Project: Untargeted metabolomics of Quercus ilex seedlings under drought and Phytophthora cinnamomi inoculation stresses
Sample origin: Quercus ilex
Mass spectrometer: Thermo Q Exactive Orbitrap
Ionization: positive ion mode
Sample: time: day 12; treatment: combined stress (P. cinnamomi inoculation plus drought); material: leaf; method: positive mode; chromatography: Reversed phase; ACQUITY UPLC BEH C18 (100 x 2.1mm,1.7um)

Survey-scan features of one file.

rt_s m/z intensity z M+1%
411 103.0704 1.4e6 - -
411 922.7049 1.3e6 1 45
411 113.3344 1.0e6 - -
411 950.7355 9.3e5 1 56
412 163.0750 8.2e6 1 11
412 492.2429 2.9e6 1 29
412 525.3622 1.7e6 - -
412 489.2301 9.5e5 - -
413 497.1985 8.0e6 1 25
413 235.1663 4.5e6 - -
413 537.1935 3.5e6 1 24
413 547.3443 1.9e6 1 29
413 207.0987 1.9e6 - -
413 413.2139 1.9e6 - -
413 455.2230 1.3e6 - -
414 244.1904 6.4e6 - -
414 131.0489 4.6e6 - -
414 272.2216 4.6e6 - -
414 588.3005 3.5e6 1 32
414 295.1876 2.3e6 - -
414 415.1956 2.3e6 1 25
414 441.2089 2.0e6 1 21
414 571.2738 1.8e6 - -
414 305.1141 1.7e6 - -
414 493.2061 1.6e6 - -
414 167.1427 1.6e6 - -
414 498.2302 1.6e6 - -
414 317.1379 1.5e6 - -
414 533.1282 1.4e6 - -
414 563.2113 1.4e6 - -
414 585.1932 1.3e6 - -
414 553.2623 1.0e6 - -
415 641.2557 4.3e6 1 37
415 510.2326 3.9e6 1 30
415 233.1169 2.4e6 - -
415 423.2346 2.2e6 - -
415 163.1114 1.9e6 - -
415 291.1199 1.9e6 - -
415 283.1536 1.7e6 - -
415 604.4034 1.4e6 - -
415 251.1273 1.2e6 - -
416 450.2326 8.9e6 1 22
416 149.0958 5.2e6 1 10
416 521.1622 5.1e6 1 26
416 236.0801 4.1e6 2 20
416 539.2092 1.2e6 - -
416 293.1379 1.2e6 - -
416 239.2001 1.0e6 - -
417 543.2403 5.4e6 1 28
418 581.2558 3.6e6 1 31
418 267.1562 3.2e6 - -
418 226.1797 2.4e6 - -
418 351.1408 6.3e6 1 17
418 221.1532 4.5e6 - -
418 129.0543 2.2e6 - -
418 454.1811 1.4e6 - -
418 543.2194 1.4e6 - -
418 297.2032 1.3e6 - -
418 346.1854 1.0e6 - -
418 595.1437 9.7e5 - -
419 545.3287 3.3e6 1 26
419 717.2717 1.2e6 1 40
419 505.3363 9.4e5 - -
420 193.1585 8.3e6 1 13
420 516.2432 4.1e6 1 23
420 243.0880 3.1e6 2 23
420 497.1985 2.9e6 - -
420 546.2540 2.6e6 1 25
420 145.0857 2.3e6 - -
420 246.2060 2.1e6 - -
420 335.1331 2.0e6 - -
420 683.2663 1.6e6 - -
420 349.1488 1.3e6 - -
420 274.2373 1.3e6 - -
420 661.2845 1.2e6 - -
420 191.0911 9.6e5 - -
421 508.2382 3.8e6 1 23
421 175.1478 3.7e6 1 15
421 481.2038 2.9e6 1 28
421 699.3551 1.4e6 - -
421 480.2431 1.3e6 1 26
421 833.2977 1.0e6 1 54
421 459.2212 9.8e5 - -
421 651.2615 9.1e5 - -
422 513.1935 9.6e6 1 25
422 1040.7441 6.7e6 1 61
422 528.8581 3.4e6 2 64
422 189.1270 1.9e6 - -
422 634.2878 1.5e6 1 29
422 643.3291 1.4e6 - -
422 417.1537 1.3e6 - -
422 390.8008 1.3e6 - -
422 567.2403 1.2e6 - -
422 577.3926 1.1e6 - -
422 501.2309 1.6e6 - -
423 439.2295 6.5e6 1 24
423 425.2204 5.4e6 - -
423 270.0545 2.9e6 - -
423 273.0627 2.6e6 - -
423 271.1386 2.1e6 - -
423 237.1845 1.7e6 - -
423 291.1198 1.5e6 - -
423 279.0566 1.5e6 - -
423 273.1006 1.4e6 - -
423 275.0582 1.1e6 - -
423 227.1248 1.0e6 - -
423 296.1165 1.0e6 - -
423 239.1123 1.0e6 - -
424 233.1508 4.6e6 - -
424 523.2142 4.3e6 1 23
424 477.2323 3.6e6 - -
424 553.2247 3.5e6 1 30
424 93.0697 2.8e6 - -
424 641.2561 2.2e6 - -
424 581.2559 1.7e6 - -
424 95.0853 1.6e6 - -
424 494.2590 1.0e6 - -
425 237.1457 5.3e6 - -
425 215.1638 3.3e6 - -
425 139.1115 1.7e6 - -
425 265.1406 1.7e6 - -
425 461.2374 1.5e6 - -
425 217.0832 1.5e6 - -
425 549.2301 1.2e6 - -
425 258.0931 9.6e5 - -
425 635.2665 9.5e5 - -
426 466.2640 5.9e6 1 25
426 363.3098 4.0e6 - -
426 539.2819 3.7e6 1 30
426 226.1797 3.3e6 - -
426 254.2110 3.3e6 - -
426 483.2194 3.1e6 1 24
426 137.1322 1.9e6 - -
426 317.1954 1.4e6 - -
426 291.2678 9.4e5 - -
426 515.2243 9.3e5 - -
426 129.0543 2.1e6 - -
426 195.1741 1.1e6 - -
427 401.2867 4.8e6 1 20
427 221.1532 4.8e6 1 15
427 243.1352 2.1e6 - -
427 423.2346 1.3e6 - -
427 539.2088 9.9e5 - -
428 351.1408 7.9e6 1 16
428 393.1877 9.9e5 - -
428 346.1854 9.5e5 - -
428 197.1171 9.4e5 - -
429 214.0892 1.8e6 - -
429 191.1037 1.1e6 - -
429 259.0959 9.2e5 - -
430 399.2710 5.0e6 1 24
430 223.1298 1.2e6 - -
431 649.2819 5.4e6 1 36
431 480.2431 4.2e6 1 23
431 614.3161 3.7e6 1 34
431 433.2061 3.7e6 1 19
431 415.1955 3.0e6 1 23
431 318.1219 2.5e6 - -
431 597.2894 2.4e6 - -
431 295.1876 2.2e6 - -
431 397.1850 2.2e6 - -
431 251.0853 1.6e6 - -
431 644.3269 1.5e6 - -
431 251.1613 1.4e6 - -
431 267.1563 5.4e6 1 14
431 579.2191 9.6e5 1 33
432 227.1637 2.0e6 1 16
433 464.2483 7.3e6 1 24
433 441.2452 3.8e6 1 26
433 439.2295 2.0e6 1 25
433 531.1740 1.1e6 - -
434 243.0880 4.9e6 2 25
434 225.1090 1.2e6 - -
434 621.2870 1.0e6 - -
435 175.1478 5.6e6 1 13
435 193.1584 4.0e6 - -
435 531.2194 1.2e6 1 31
435 513.2298 1.1e6 - -
435 529.2613 1.1e6 1 31
435 559.2717 1.0e6 - -
436 545.3286 3.6e6 1 29
436 183.1376 2.5e6 - -
436 129.0543 2.2e6 - -
436 521.2583 1.0e6 - -
436 537.2661 7.0e6 1 28
436 137.1322 5.0e6 1 12
436 223.1300 4.6e6 1 12
436 547.3444 4.4e6 1 29
436 533.1895 3.7e6 1 26
436 295.1020 3.1e6 - -
436 317.1954 2.6e6 - -
436 265.1042 2.5e6 1 14
436 439.1932 2.1e6 - -
436 244.0958 2.0e6 2 31
436 357.2606 2.0e6 - -
436 165.1271 1.5e6 - -
436 147.1166 1.5e6 - -
436 502.1486 1.4e6 - -
436 113.0594 1.4e6 - -
436 449.2377 1.3e6 - -
